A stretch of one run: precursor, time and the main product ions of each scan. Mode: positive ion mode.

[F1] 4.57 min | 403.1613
mz <- c(105.068, 119.049, 157.098, 165.053, 256.071, 271.101, 283.062, 283.106, 287.057, 299.095, 309.077, 316.156, 329.066, 343.088, 345.096, 357.067, 358.069, 369.117, 373.088, 384.225, 385.250, 400.248)
intensity <- c(66, 63, 56, 83, 98, 68, 56, 63, 100, 68, 66, 56, 80, 63, 93, 61, 63, 61, 61, 59, 76, 66)

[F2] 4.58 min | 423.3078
mz <- c(99.044, 132.983, 181.106, 240.232, 241.236, 242.235, 271.207, 288.187, 289.218, 302.167, 302.194, 308.081, 331.235, 361.236, 387.256, 388.224, 405.260, 406.265, 410.093, 421.137, 421.218, 421.294)
intensity <- c(7, 6, 6, 100, 28, 6, 13, 7, 15, 6, 6, 6, 6, 8, 11, 6, 8, 10, 6, 6, 16, 7)

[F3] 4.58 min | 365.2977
mz <- c(95.085, 126.051, 133.061, 157.122, 159.118, 173.126, 190.114, 195.175, 215.166, 219.077, 234.077, 240.021, 240.234, 262.212, 263.217, 267.157, 273.212, 307.271, 310.700, 319.132, 328.203, 363.214)
intensity <- c(17, 30, 16, 35, 16, 17, 16, 17, 17, 16, 16, 16, 46, 100, 19, 17, 17, 66, 20, 17, 17, 16)

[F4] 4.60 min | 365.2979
mz <- c(105.072, 119.062, 121.099, 122.105, 125.004, 126.052, 157.119, 202.118, 204.192, 221.118, 240.233, 241.122, 262.215, 287.934, 307.272, 308.275, 322.201, 327.134, 333.174, 334.107, 344.198, 363.706)
intensity <- c(11, 12, 12, 14, 12, 34, 18, 12, 12, 12, 18, 13, 100, 13, 51, 21, 11, 11, 11, 11, 12, 13)

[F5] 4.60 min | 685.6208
mz <- c(89.060, 129.070, 151.076, 155.108, 168.107, 177.113, 188.103, 206.794, 227.121, 240.232, 241.235, 288.305, 325.109, 337.116, 343.294, 344.300, 358.165, 365.274, 506.354, 601.180, 683.300, 683.393)
intensity <- c(5, 5, 5, 5, 5, 9, 6, 7, 5, 100, 28, 5, 5, 5, 74, 20, 5, 8, 5, 6, 7, 8)

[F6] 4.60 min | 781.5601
mz <- c(105.066, 111.047, 174.124, 190.122, 199.128, 204.107, 215.137, 240.232, 241.235, 250.061, 253.126, 271.113, 283.153, 307.267, 318.110, 365.276, 366.282, 377.194, 380.894, 441.236, 474.378, 612.808)
intensity <- c(10, 9, 9, 8, 17, 8, 10, 25, 14, 8, 9, 11, 9, 23, 10, 100, 25, 12, 9, 10, 9, 9)

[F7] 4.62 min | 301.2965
mz <- c(240.232, 241.236, 258.250)
intensity <- c(100, 16, 5)

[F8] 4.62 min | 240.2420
mz <- c(95.086, 105.033, 109.119, 155.106, 163.078, 164.075, 168.979, 177.128, 183.178, 201.076, 209.048, 217.930)
intensity <- c(50, 72, 48, 48, 100, 78, 41, 48, 41, 41, 48, 48)

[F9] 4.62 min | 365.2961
mz <- c(95.058, 105.034, 117.094, 124.084, 139.112, 157.123, 167.067, 173.019, 209.108, 216.099, 223.104, 262.211, 268.162, 273.127, 274.163, 280.090, 291.280, 328.218, 330.168, 353.211, 356.177, 363.200)
intensity <- c(66, 66, 66, 78, 63, 81, 100, 63, 69, 66, 66, 66, 72, 66, 66, 69, 66, 75, 72, 63, 63, 66)

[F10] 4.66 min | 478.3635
mz <- c(105.077, 123.116, 133.084, 145.050, 173.158, 224.105, 262.253, 265.130, 273.170, 281.259, 285.188, 298.272, 299.277, 316.283, 358.289, 383.284, 411.890, 420.896, 421.725, 426.729, 434.344, 441.249)
intensity <- c(16, 14, 13, 14, 13, 14, 21, 15, 14, 15, 16, 14, 14, 100, 21, 14, 16, 18, 15, 14, 14, 14)

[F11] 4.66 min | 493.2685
mz <- c(110.106, 121.040, 132.928, 134.047, 145.101, 165.096, 191.113, 249.117, 258.177, 274.169, 283.187, 295.195, 305.127, 319.271, 362.323, 369.305, 388.702, 430.251, 431.328, 441.082, 475.269, 491.182)
intensity <- c(68, 65, 74, 71, 65, 77, 65, 68, 65, 81, 65, 71, 90, 65, 65, 71, 65, 65, 68, 71, 65, 100)

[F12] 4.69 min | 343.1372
mz <- c(105.032, 125.022, 135.043, 153.018, 163.074, 164.078, 178.997, 181.014, 238.061, 240.078, 240.233, 241.232, 256.070, 266.059, 267.060, 281.083, 285.075, 286.080, 299.091, 311.054, 313.069, 328.093)
intensity <- c(20, 16, 15, 34, 97, 30, 22, 26, 15, 14, 100, 27, 36, 14, 17, 16, 29, 19, 27, 18, 15, 13)

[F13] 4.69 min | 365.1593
mz <- c(110.100, 128.080, 160.135, 165.094, 167.064, 167.082, 191.151, 195.141, 211.166, 213.080, 240.129, 244.200, 257.191, 268.269, 289.104, 304.011, 322.651, 323.190, 329.183, 348.192, 363.179, 363.240)
intensity <- c(57, 48, 50, 50, 55, 52, 48, 52, 50, 60, 60, 52, 57, 50, 64, 64, 57, 52, 81, 52, 100, 71)

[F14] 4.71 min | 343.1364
mz <- c(105.034, 133.067, 153.016, 163.076, 181.016, 238.059, 239.068, 240.231, 241.232, 266.055, 281.075, 282.082, 284.070, 285.078, 289.176, 291.192, 295.055, 298.047, 309.081, 311.058, 328.095, 341.194)
intensity <- c(31, 15, 32, 100, 22, 18, 22, 48, 23, 29, 16, 26, 21, 24, 15, 16, 19, 17, 29, 16, 15, 16)

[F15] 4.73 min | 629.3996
mz <- c(154.121, 242.133, 248.237, 250.252, 278.244, 280.263, 281.261, 298.273, 299.274, 316.285, 317.287, 318.287, 320.117, 369.224, 371.099, 386.221, 423.192, 441.260, 533.336, 586.356, 587.368, 603.332)
intensity <- c(11, 7, 9, 10, 7, 25, 6, 23, 9, 100, 30, 10, 6, 6, 7, 6, 6, 9, 6, 26, 11, 7)

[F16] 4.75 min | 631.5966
mz <- c(214.218, 250.251, 260.238, 262.254, 280.263, 281.269, 298.276, 299.277, 316.284, 317.289, 318.291, 586.354, 629.365)
intensity <- c(4, 4, 6, 6, 23, 9, 20, 4, 100, 21, 6, 5, 4)

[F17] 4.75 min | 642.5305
mz <- c(107.081, 125.098, 133.087, 197.191, 215.172, 250.248, 259.075, 278.249, 280.264, 281.268, 283.150, 286.176, 298.274, 299.273, 316.284, 317.286, 318.291, 369.186, 409.160, 570.615, 639.313, 639.372)
intensity <- c(5, 4, 5, 6, 4, 10, 5, 9, 17, 10, 4, 4, 26, 6, 100, 13, 10, 4, 9, 5, 6, 5)

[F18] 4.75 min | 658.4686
mz <- c(91.056, 131.085, 144.089, 181.044, 210.093, 223.097, 235.121, 235.240, 250.254, 260.235, 278.245, 280.267, 298.270, 316.284, 317.285, 318.291, 331.176, 353.103, 364.711, 365.129, 385.182, 513.848)
intensity <- c(10, 10, 10, 10, 14, 10, 11, 10, 15, 17, 17, 32, 37, 100, 24, 11, 11, 11, 10, 12, 11, 13)

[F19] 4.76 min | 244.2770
mz <- c(105.066, 109.099, 113.023, 115.061, 115.975, 129.076, 141.055, 148.064, 152.068, 161.057, 172.050, 183.053, 187.045, 201.069, 202.067, 203.007, 208.086, 212.057, 226.256, 227.170, 227.197)
intensity <- c(40, 38, 36, 51, 36, 35, 67, 40, 42, 36, 49, 38, 35, 40, 49, 38, 35, 45, 40, 29, 100)

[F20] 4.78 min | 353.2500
mz <- c(107.085, 197.107, 199.063, 211.079, 237.113, 244.126, 261.219, 272.212, 289.220, 308.102, 309.272, 310.101, 317.242, 332.202, 333.198, 335.214, 351.213, 351.245, 351.297)
intensity <- c(79, 75, 71, 96, 75, 82, 57, 75, 68, 79, 75, 79, 68, 79, 75, 89, 100, 82, 75)

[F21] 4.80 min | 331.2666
mz <- c(105.033, 113.096, 131.085, 139.112, 149.020, 149.060, 149.095, 163.118, 165.125, 167.106, 183.138, 185.119, 186.119, 187.132, 211.132, 212.136, 229.139, 259.206, 277.216, 278.219, 295.228, 296.228)
intensity <- c(12, 14, 10, 10, 13, 100, 13, 12, 10, 24, 12, 33, 13, 16, 13, 21, 11, 19, 47, 12, 88, 32)

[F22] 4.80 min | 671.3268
mz <- c(155.081, 167.100, 171.139, 198.052, 219.123, 223.085, 235.808, 239.127, 269.051, 274.127, 275.115, 313.242, 353.222, 353.283, 372.038, 608.230, 628.260, 640.569, 651.308, 663.409, 668.347, 669.268)
intensity <- c(55, 55, 89, 58, 63, 55, 58, 55, 68, 61, 55, 71, 74, 58, 55, 58, 58, 58, 66, 66, 82, 100)

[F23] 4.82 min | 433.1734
mz <- c(121.038, 138.068, 139.050, 175.075, 271.053, 288.062, 289.069, 299.056, 311.055, 312.058, 317.065, 327.046, 328.057, 345.061, 346.063, 357.059, 370.082, 373.058, 387.070, 399.223, 403.101, 418.120)
intensity <- c(43, 21, 28, 22, 23, 24, 31, 65, 24, 25, 77, 30, 26, 100, 34, 28, 24, 25, 37, 23, 60, 49)

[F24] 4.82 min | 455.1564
mz <- c(147.117, 163.072, 166.133, 189.150, 227.133, 245.196, 269.175, 283.170, 313.249, 328.653, 355.236, 356.275, 366.247, 378.195, 399.091, 419.241, 421.165, 426.080, 440.109, 441.129, 443.779, 453.256)
intensity <- c(34, 36, 36, 33, 38, 36, 36, 38, 36, 34, 34, 43, 38, 38, 34, 41, 36, 48, 100, 43, 56, 54)

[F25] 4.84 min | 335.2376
mz <- c(124.922, 137.091, 145.099, 150.062, 177.043, 195.177, 223.088, 249.049, 256.203, 261.227, 263.087, 277.094, 288.227, 307.240, 316.141, 316.281, 316.332, 319.190, 332.365, 333.164, 333.206)
intensity <- c(50, 50, 50, 95, 60, 63, 60, 53, 50, 55, 58, 53, 63, 55, 50, 45, 63, 63, 50, 68, 100)

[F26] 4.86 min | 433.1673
mz <- c(107.085, 161.099, 181.055, 199.071, 211.027, 244.073, 261.077, 295.130, 301.058, 311.055, 313.232, 324.056, 327.045, 341.030, 341.058, 345.060, 357.061, 373.050, 388.067, 395.097, 403.100, 415.202)
intensity <- c(51, 73, 53, 51, 51, 58, 73, 53, 51, 53, 51, 56, 58, 53, 67, 84, 80, 100, 78, 51, 53, 53)

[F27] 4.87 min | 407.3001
mz <- c(105.070, 121.040, 123.121, 125.102, 133.098, 139.059, 147.117, 153.136, 191.143, 201.163, 255.210, 256.211, 273.220, 274.225, 279.242, 290.209, 325.238, 345.238, 374.027, 389.246, 390.250, 405.259)
intensity <- c(6, 9, 10, 5, 5, 4, 7, 6, 4, 6, 20, 9, 100, 12, 5, 5, 5, 5, 5, 27, 10, 7)

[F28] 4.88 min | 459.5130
mz <- c(107.085, 131.087, 132.091, 133.098, 139.056, 147.117, 165.125, 172.006, 185.022, 197.141, 230.248, 231.252, 278.217, 287.091, 287.157, 297.163, 337.192, 361.208, 426.326, 439.266, 443.279, 457.283)
intensity <- c(5, 7, 5, 4, 8, 4, 4, 4, 5, 5, 100, 29, 4, 5, 9, 5, 4, 4, 4, 12, 6, 4)

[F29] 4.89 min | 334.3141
mz <- c(105.034, 106.035, 139.114, 143.087, 145.100, 149.059, 149.116, 150.061, 151.147, 196.123, 214.129, 227.139, 232.173, 251.241, 271.208, 280.260, 298.279, 314.091, 316.284, 317.289, 332.193, 332.315)
intensity <- c(21, 12, 11, 10, 12, 100, 10, 18, 9, 12, 12, 11, 9, 11, 15, 20, 25, 12, 100, 24, 15, 58)

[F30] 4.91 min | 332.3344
mz <- c(95.083, 98.984, 105.034, 137.063, 137.091, 146.063, 149.058, 150.027, 150.064, 155.110, 163.082, 168.027, 176.988, 179.139, 191.099, 197.171, 239.163, 239.255, 261.211, 271.139, 279.226, 290.110)
intensity <- c(13, 88, 38, 14, 14, 13, 100, 14, 15, 15, 17, 15, 15, 16, 16, 13, 13, 13, 16, 13, 15, 13)

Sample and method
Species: Homo sapiens
Acquired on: maXis
Material: skin swab
Data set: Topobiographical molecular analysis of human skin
